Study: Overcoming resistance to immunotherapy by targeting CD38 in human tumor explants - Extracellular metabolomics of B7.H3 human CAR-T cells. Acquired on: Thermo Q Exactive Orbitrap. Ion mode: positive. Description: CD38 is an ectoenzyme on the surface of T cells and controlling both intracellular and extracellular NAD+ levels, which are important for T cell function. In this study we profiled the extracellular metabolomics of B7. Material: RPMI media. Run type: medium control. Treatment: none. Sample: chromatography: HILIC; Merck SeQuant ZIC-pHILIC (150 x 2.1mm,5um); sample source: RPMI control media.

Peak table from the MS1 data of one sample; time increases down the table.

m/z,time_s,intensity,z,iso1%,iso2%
137.073,459,4.5e5,-,-,-
197.045,459,3.7e5,-,-,-
382.090,459,3.2e5,-,-,-
130.159,460,2.7e6,-,-,-
126.103,460,1.6e6,-,-,-
150.076,460,1.6e6,-,-,-
164.071,460,1.0e6,-,-,-
103.054,460,1.0e6,-,-,-
346.139,460,9.7e5,-,-,-
153.066,460,8.2e5,-,-,-
182.108,460,5.0e5,-,-,-
182.095,460,4.0e5,-,-,-
77.039,460,3.4e5,-,-,-
115.039,461,1.5e6,-,-,-
246.069,461,7.9e5,-,-,-
155.107,461,4.9e5,-,-,-
420.213,461,4.4e5,-,-,-
89.071,461,4.2e5,-,-,-
112.112,461,4.1e5,-,-,-
101.071,461,4.0e5,-,-,-
130.098,461,3.7e5,-,-,-
142.098,461,3.4e5,-,-,-
171.077,462,2.9e6,-,-,-
170.085,462,6.9e5,-,-,-
300.123,462,5.3e5,-,-,-
301.138,462,3.7e5,-,-,-
100.076,464,1.2e6,-,-,-
202.119,465,2.0e6,-,-,-
194.085,465,1.2e6,-,-,-
133.061,465,1.1e6,-,-,-
115.050,465,6.5e5,-,-,-
109.101,465,4.8e5,-,-,-
190.108,466,2.1e6,-,-,-
88.076,466,1.3e6,-,-,-
149.024,466,9.5e5,-,-,-
164.067,466,6.6e5,-,-,-
169.061,466,5.9e5,-,-,-
168.138,466,5.7e5,-,-,-
230.066,466,5.1e5,-,-,-
180.069,466,3.4e5,-,-,-
